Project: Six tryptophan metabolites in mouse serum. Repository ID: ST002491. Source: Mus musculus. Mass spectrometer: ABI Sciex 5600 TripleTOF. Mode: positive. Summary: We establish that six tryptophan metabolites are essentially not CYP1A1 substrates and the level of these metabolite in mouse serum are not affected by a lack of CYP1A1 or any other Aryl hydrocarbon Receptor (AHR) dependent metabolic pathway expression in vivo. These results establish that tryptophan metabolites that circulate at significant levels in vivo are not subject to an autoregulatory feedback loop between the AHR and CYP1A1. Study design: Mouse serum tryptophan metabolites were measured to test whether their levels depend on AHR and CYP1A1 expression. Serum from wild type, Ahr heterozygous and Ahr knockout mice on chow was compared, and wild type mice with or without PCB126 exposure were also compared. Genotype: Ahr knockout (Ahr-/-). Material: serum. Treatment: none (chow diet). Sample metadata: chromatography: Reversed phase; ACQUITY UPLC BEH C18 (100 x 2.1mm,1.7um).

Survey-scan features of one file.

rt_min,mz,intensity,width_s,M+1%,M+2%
10.45,311.147,5.4e3,8,-,-
10.45,431.277,2.6e3,8,-,-
10.49,391.284,2.0e3,13,23,-
10.53,407.280,2.1e4,8,26,-
10.53,447.272,1.0e4,8,25,-
10.53,389.269,6.5e3,10,29,-
10.53,371.259,2.9e3,13,21,-
10.53,319.161,2.4e3,10,-,-
10.58,970.477,2.1e4,8,-,-
10.58,970.811,1.2e4,8,-,-
10.58,970.256,9.2e3,8,180,-
10.58,970.032,4.3e3,8,-,-
10.58,873.531,3.0e3,13,-,-
10.58,970.143,3.0e3,13,86,-
10.58,988.482,2.9e3,10,-,-
10.58,427.195,2.8e3,10,15,-
10.58,873.630,2.6e3,8,-,-
10.58,988.374,2.6e3,16,94,-
10.58,972.811,2.3e3,8,-,-
10.58,383.168,2.2e3,13,21,-
10.58,988.264,2.1e3,10,120,-
10.58,988.820,1.5e3,10,-,-
10.58,873.231,1.4e3,13,146,-
10.62,970.366,1.9e4,8,-,-
10.62,970.701,1.4e4,8,-,-
10.62,971.034,5.0e3,8,-,-
10.62,873.431,2.3e3,10,-,-
10.62,873.335,1.9e3,8,84,-
10.62,972.702,1.8e3,8,107,-
10.62,973.141,1.7e3,21,-,-
10.62,976.250,1.4e3,8,-,-
10.66,373.274,1.8e3,16,-,-
10.71,297.168,2.8e5,8,20,2
10.71,257.175,1.3e5,8,15,-
10.71,275.186,1.2e5,8,18,-
10.71,171.101,6.1e3,8,-,-
10.71,328.097,5.5e3,8,-,-
10.71,313.140,2.1e3,13,-,-
10.71,369.125,2.0e3,13,-,-
10.79,968.477,1.3e4,13,-,-
10.79,968.699,1.2e4,10,-,-
10.79,968.810,1.0e4,8,-,-
10.79,968.257,7.8e3,10,220,-
10.79,971.031,4.6e3,8,-,-
10.79,969.031,4.5e3,13,-,-
10.79,871.933,4.1e3,16,-,-
10.79,971.254,2.7e3,13,-,-
10.79,971.368,2.4e3,10,-,-
10.79,969.145,2.4e3,21,-,-
10.79,974.250,1.6e3,13,104,-
10.92,464.282,2.9e3,23,-,-
10.92,389.269,2.4e3,16,34,-
10.92,357.279,1.7e3,8,-,-
11.01,441.210,2.4e3,8,-,-
11.01,569.210,2.1e3,21,38,-
11.05,462.268,1.6e4,13,30,-
11.05,480.278,1.3e4,18,27,-
11.05,538.281,7.9e3,18,28,-
11.05,560.263,4.5e3,16,25,7
11.05,982.367,1.9e3,8,-,-
11.14,373.274,1.6e5,8,24,-
11.14,355.264,5.9e4,8,26,-
11.14,391.285,2.4e4,8,25,5
11.14,431.277,2.4e4,13,27,-
11.14,498.289,1.2e4,21,32,11
11.14,516.299,1.2e4,18,31,13
11.14,397.183,8.6e3,16,18,7
11.14,840.566,4.1e3,13,-,-
11.14,337.253,3.2e3,10,-,-
11.14,639.894,2.6e3,16,-,-
11.14,549.239,2.2e3,10,-,-
11.14,977.496,2.1e3,16,-,-
11.14,533.325,1.6e3,21,-,-
11.18,554.246,1.8e3,18,13,-
11.18,277.140,1.5e3,10,-,-
11.22,467.153,3.3e3,13,-,-
11.22,251.128,1.8e3,13,-,-
11.27,466.317,7.9e3,8,26,-
11.27,488.299,3.3e3,10,-,-
11.27,430.295,2.4e3,8,-,-
11.27,375.203,1.4e3,21,-,-
11.31,373.274,2.1e5,10,25,3
11.31,355.264,3.9e4,10,31,3
11.31,391.284,1.5e4,10,-,-
11.31,239.126,1.2e4,8,-,-
11.31,819.588,4.5e3,10,-,-
11.31,503.234,2.1e3,10,-,-
11.35,387.254,1.3e3,16,-,-
11.44,369.189,2.1e3,26,-,-
11.48,389.268,1.6e5,8,41,-
11.48,353.247,1.6e5,8,27,-
11.48,813.552,1.1e5,8,55,-
11.48,371.258,1.1e5,8,21,-
11.48,836.539,8.3e4,8,61,23
11.48,429.261,5.8e4,10,22,-
11.48,424.306,1.3e4,8,21,-
11.53,391.284,3.7e5,8,24,3
11.53,373.274,2.9e5,8,29,3
11.53,431.277,1.9e5,8,22,3
11.53,355.264,1.0e5,10,24,-
11.53,337.253,7.2e3,16,-,-
11.53,343.263,4.0e3,10,-,-
11.53,426.321,3.1e3,18,-,-
11.53,452.337,2.0e3,10,-,-
11.57,817.582,1.2e5,8,-,-
11.57,407.280,4.6e4,8,31,-
11.57,397.184,1.5e4,8,-,-
11.57,441.209,3.6e3,10,29,-
11.57,455.315,3.6e3,8,-,-
11.57,473.327,2.8e3,18,-,-
11.57,549.237,2.5e3,13,-,-
11.57,437.304,1.9e3,10,-,-
11.57,474.329,1.5e3,16,-,-
11.57,244.638,1.4e3,8,-,-
11.61,339.178,1.6e3,8,-,-
11.61,257.174,1.5e3,16,-,-
11.66,237.149,6.3e3,8,-,-
11.66,277.142,5.8e3,8,17,-
11.70,250.178,3.9e3,10,14,-
11.70,228.196,2.6e3,10,18,-
11.74,355.210,1.7e3,13,-,-
11.74,389.219,1.6e3,10,-,-
11.79,311.184,6.1e4,10,24,-
11.79,407.280,3.7e4,10,24,-
11.79,429.262,2.2e4,10,-,-
11.79,389.269,2.0e4,10,25,-
11.79,271.191,1.6e4,10,16,-
11.79,289.202,1.3e4,10,-,-
11.79,411.200,7.5e3,8,-,-
11.79,229.144,2.1e3,10,-,-
11.79,547.223,1.6e3,16,-,-
11.87,255.159,1.7e3,16,14,-
11.96,457.332,1.1e4,8,31,-
11.96,439.321,3.2e3,8,-,-
11.96,475.342,2.9e3,8,34,-
12.00,411.201,5.0e4,8,40,-
12.00,389.219,1.4e4,8,-,-
12.00,373.275,7.6e3,13,29,-
12.00,483.258,5.1e3,8,24,-
12.00,342.265,3.9e3,10,-,-
12.00,257.175,3.7e3,8,-,-
12.00,355.263,2.7e3,10,-,-
12.00,261.147,1.5e3,16,-,-
12.00,461.275,1.4e3,13,-,-
12.09,389.270,1.0e5,10,22,-
12.09,407.280,5.8e4,8,27,-
12.09,429.262,2.0e4,10,22,-
12.09,353.248,7.7e3,10,24,-
12.09,547.223,1.9e3,13,-,-
12.13,512.335,3.2e3,10,31,-
12.13,534.318,2.3e3,10,-,-
12.13,386.290,1.5e3,16,27,-
12.17,439.322,2.1e3,8,-,-
12.22,371.259,1.8e4,10,19,-
12.22,424.306,2.3e3,16,-,-
12.26,309.131,3.2e3,10,17,-
12.26,455.225,3.2e3,8,21,-
12.26,473.326,1.5e3,36,-,-
12.30,425.215,7.5e4,10,36,-
12.30,253.143,5.2e3,10,-,-
12.30,397.184,3.7e3,10,-,-
12.30,420.259,3.4e3,16,20,-
12.30,257.175,2.2e3,13,-,-
12.30,353.158,1.6e3,47,-,-
12.35,818.584,9.0e5,8,-,-
12.35,839.564,7.0e5,8,47,9
12.35,373.274,4.5e5,10,25,3
12.35,355.264,2.7e5,10,-,-
12.35,800.575,6.0e4,16,-,-
12.35,834.609,5.3e4,10,48,-
12.35,391.285,4.5e4,10,25,4
12.35,431.277,4.0e4,10,28,5
12.35,426.321,2.5e4,10,25,-
12.35,337.252,3.7e3,10,-,-
12.35,441.209,2.1e3,26,-,-
12.35,469.328,1.5e3,18,-,-
12.39,503.232,2.5e3,10,-,-
12.43,368.280,5.9e3,10,-,-
12.48,325.199,5.4e4,8,-,-
12.48,344.281,2.4e4,13,-,-
12.48,303.218,1.3e4,18,-,-
12.48,558.317,5.5e3,8,-,-
12.48,536.335,4.6e3,13,-,-
12.48,237.149,2.5e3,16,-,-
12.52,469.241,8.0e3,10,28,-
12.52,464.283,6.5e3,16,32,15
12.52,409.163,1.6e3,10,-,-
12.52,522.287,1.5e3,16,-,-
12.56,616.179,2.6e3,10,-,-
12.56,482.294,1.6e3,16,-,-
12.61,391.285,6.9e3,10,-,-
12.61,397.220,3.6e3,10,-,-
12.61,241.180,2.7e3,8,-,-
12.65,439.231,6.3e4,8,44,-
12.65,389.269,5.9e3,10,27,-
12.65,418.253,5.7e3,8,-,-
12.65,229.144,2.4e3,13,-,-
12.65,371.258,2.2e3,16,-,-
12.65,435.279,1.4e3,13,-,-
12.69,343.264,2.2e4,13,-,-
12.69,455.316,6.9e3,8,29,-
12.69,367.210,6.2e3,8,21,-
12.69,411.236,5.0e3,13,-,-
12.69,441.337,3.1e3,13,32,-
12.69,345.227,1.6e3,13,-,-
12.74,370.296,2.8e4,10,23,-
12.74,584.336,1.2e4,10,32,-
12.74,357.279,5.5e3,13,-,-
12.74,606.318,4.7e3,13,35,-
12.74,394.296,4.1e3,21,27,-
12.74,311.184,3.5e3,8,-,-
12.74,524.278,3.3e3,10,-,-
12.74,414.321,1.8e3,10,-,-
12.74,335.220,1.5e3,10,-,-
12.78,560.336,1.5e4,10,29,-
12.78,582.318,7.8e3,10,26,-
12.78,542.324,4.1e3,18,-,-
12.78,416.216,2.4e3,13,-,-
12.78,500.278,1.8e3,26,-,-
12.78,566.325,1.8e3,10,-,-
12.86,379.245,2.3e3,8,-,-
12.86,540.366,1.5e3,10,-,-
12.86,241.142,1.5e3,10,-,-
12.91,391.285,1.6e4,16,27,6
12.91,339.215,9.1e3,10,21,-
12.91,299.222,4.3e3,8,-,-
12.91,433.272,2.0e3,10,-,-
12.91,586.353,2.0e3,16,-,-
12.91,397.313,1.9e3,10,-,-
12.91,500.304,1.7e3,23,49,-
12.91,356.266,1.4e3,13,-,-
12.91,359.219,1.4e3,10,-,-
12.95,562.350,4.0e3,10,40,-
12.95,267.158,1.5e3,10,-,-
12.99,497.292,2.7e3,26,39,-
13.04,372.312,3.9e4,8,-,-
13.04,425.253,2.3e3,10,-,-
13.08,415.212,1.8e5,10,35,5
13.08,437.194,1.3e5,10,23,4
13.08,460.270,4.2e4,10,27,4
13.08,851.399,3.1e4,10,58,-
13.08,432.239,1.7e4,10,-,-
13.08,453.170,3.6e3,10,-,-
13.08,281.138,2.1e3,8,-,-
13.12,423.328,4.7e3,10,-,-
13.12,459.346,4.5e3,8,-,-
13.12,195.101,3.1e3,10,-,-
13.12,279.231,2.9e3,8,-,-
13.12,387.291,2.8e3,21,35,-
13.12,297.243,2.0e3,10,-,-
13.12,588.368,1.9e3,13,-,-
13.12,443.347,1.4e3,16,-,-
13.21,471.311,1.6e3,23,-,-
13.25,448.343,2.1e4,10,-,-
13.25,492.309,3.8e3,13,-,-
13.25,337.236,1.4e3,23,-,-
13.30,353.231,1.0e4,10,-,-
13.30,441.338,5.4e3,10,-,-
13.30,385.236,5.1e3,8,-,-
13.30,337.105,3.2e3,8,-,-
13.34,257.175,2.3e4,10,-,-
13.38,380.257,8.4e4,8,-,-
13.38,373.274,9.4e3,10,-,-
13.38,355.264,5.2e3,10,27,-
13.38,413.268,4.6e3,13,-,-
13.38,450.357,2.3e3,10,-,-
13.38,309.206,1.8e3,21,-,-
13.43,400.343,1.3e5,8,-,-
13.43,357.280,1.2e5,16,26,3
13.43,785.594,2.2e4,8,66,20
13.43,387.290,1.2e4,16,-,-
13.43,369.278,5.8e3,13,-,-
13.43,490.246,5.1e3,13,-,-
13.43,457.331,4.6e3,13,-,-
13.43,808.580,3.3e3,10,-,-
13.47,564.307,3.4e4,10,-,-
13.47,500.279,2.6e4,10,26,-
13.47,490.291,1.4e4,18,29,-
13.51,542.325,2.8e5,8,34,-
13.51,566.324,9.6e3,10,-,-
13.51,836.613,1.5e3,26,57,-
13.56,518.325,9.0e4,10,29,-
13.56,540.307,1.6e4,10,33,-
13.56,530.326,4.4e3,13,44,-
13.56,775.602,2.2e3,28,-,-
13.56,383.220,2.0e3,26,-,-
13.56,824.616,1.9e3,23,-,-
13.56,753.498,1.7e3,18,-,-
13.56,538.428,1.7e3,13,-,-
13.56,835.601,1.5e3,31,-,-
13.56,496.338,1.4e3,31,-,-
13.60,512.336,3.3e4,8,28,-
13.60,810.599,8.6e3,28,-,-
13.60,297.244,1.8e3,26,-,-
13.60,779.580,1.6e3,28,-,-
13.60,385.344,1.6e3,26,-,-
13.60,799.674,1.5e3,21,-,-
13.60,339.250,1.4e3,18,-,-
13.64,516.307,4.2e4,8,23,-
13.64,452.278,6.0e3,21,24,11
13.69,494.325,2.4e5,8,34,-
13.69,455.316,3.0e3,18,-,-
13.73,277.217,7.7e3,16,-,-
13.73,548.275,4.4e3,16,-,-
13.73,678.471,2.3e3,18,53,-
13.73,784.587,2.0e3,8,-,-
13.73,746.605,1.5e3,26,-,-
13.81,568.340,1.5e6,8,44,6
13.81,526.293,1.1e5,16,31,-
13.81,590.322,1.0e5,13,33,7
13.81,575.258,7.9e3,8,-,-
13.81,640.414,5.1e3,8,-,-
13.81,303.647,4.0e3,18,-,-
13.81,532.340,1.4e3,16,-,-
13.86,502.295,7.4e4,16,25,-
13.86,482.325,7.3e4,10,-,-
13.86,566.324,4.3e4,13,31,-
13.86,300.634,5.0e3,18,23,-
13.86,572.303,3.6e3,13,-,-
13.90,520.340,2.1e6,8,-,-
13.90,521.344,1.6e6,8,12,1
13.90,544.342,6.8e5,8,35,6
13.90,478.294,3.1e4,13,31,-
13.90,518.690,1.1e4,13,-,-
13.90,588.374,7.9e3,10,-,-
13.90,502.329,6.2e3,16,-,-
13.90,624.446,1.8e3,16,-,-
13.94,542.323,1.0e5,10,30,-
13.94,548.299,2.3e4,13,57,-
13.94,808.470,1.7e4,13,-,-
13.94,526.960,7.5e3,13,-,-
13.94,288.634,7.2e3,10,40,-
13.94,550.299,5.0e3,21,-,-
13.94,289.632,3.5e3,10,-,-
13.94,746.610,1.6e3,44,-,-
13.99,752.558,3.6e3,26,-,-
13.99,279.235,1.8e3,26,-,-
14.03,528.310,4.9e3,16,-,-
14.03,724.461,1.4e3,13,-,-
14.03,321.243,1.4e3,16,-,-
14.07,570.357,6.5e4,10,-,-
14.07,508.340,4.5e4,13,28,5
14.07,530.322,7.7e3,13,-,-
14.12,496.339,5.4e5,10,51,9
14.12,518.322,1.3e5,10,22,-
14.12,327.232,3.6e4,10,-,-
14.12,367.224,8.3e3,10,-,-
14.12,454.294,6.9e3,8,-,-
14.16,506.360,2.9e3,8,-,-
14.16,267.646,2.3e3,26,-,-
14.16,580.363,1.5e3,28,-,-
14.20,788.618,6.2e4,23,44,-
14.20,343.224,2.7e4,10,-,-
14.20,812.617,1.6e4,36,47,-
14.20,810.601,1.3e4,21,-,-
14.20,395.220,6.5e3,18,28,43
14.20,762.601,6.1e3,39,54,-
14.20,834.599,5.3e3,36,-,-
14.20,839.637,2.3e3,21,-,-
14.20,824.617,2.1e3,16,-,-
14.20,784.583,2.0e3,16,-,-
14.20,791.626,2.0e3,16,-,-
14.20,799.667,1.9e3,21,75,-
14.20,257.246,1.8e3,10,-,-
14.20,650.400,1.4e3,13,-,-
14.25,546.355,7.7e5,10,37,6
14.25,568.338,1.5e5,16,-,-
14.25,569.341,1.3e5,16,-,-
14.25,303.232,9.1e4,8,21,-
14.25,504.309,6.7e3,8,-,-
14.25,301.640,4.2e3,13,-,-
14.29,454.294,4.6e4,8,22,-
14.29,549.307,2.9e3,8,-,-
14.33,496.340,2.3e6,10,32,18
14.33,991.675,2.0e6,8,60,16
14.33,518.322,9.4e4,13,29,-
14.33,494.765,1.1e4,16,-,-
14.33,478.328,6.7e3,16,48,-
14.33,277.633,1.8e3,23,-,-
14.38,523.359,3.5e4,10,-,-
14.38,524.301,1.8e4,8,69,-
14.38,502.807,8.9e3,8,-,-
14.38,562.836,8.8e3,10,-,-
14.38,276.633,4.5e3,21,26,-
14.38,526.296,3.6e3,10,-,-
14.38,297.147,2.8e3,23,-,-
14.42,800.615,5.9e3,13,-,-
14.46,608.464,4.4e3,26,53,-
14.46,441.336,4.3e3,21,-,-
14.46,835.598,2.0e3,8,-,-
14.51,546.355,2.7e4,8,-,-
14.55,675.547,1.8e3,21,-,-
14.59,544.338,1.1e5,10,24,-
14.59,480.309,3.4e4,10,28,-
14.59,550.316,1.9e4,8,59,-
14.59,280.656,3.0e3,13,52,-
14.63,522.356,1.3e6,10,40,8
14.63,289.642,9.7e3,13,30,-
14.63,438.299,6.9e3,8,-,-
14.63,590.519,6.9e3,13,-,-
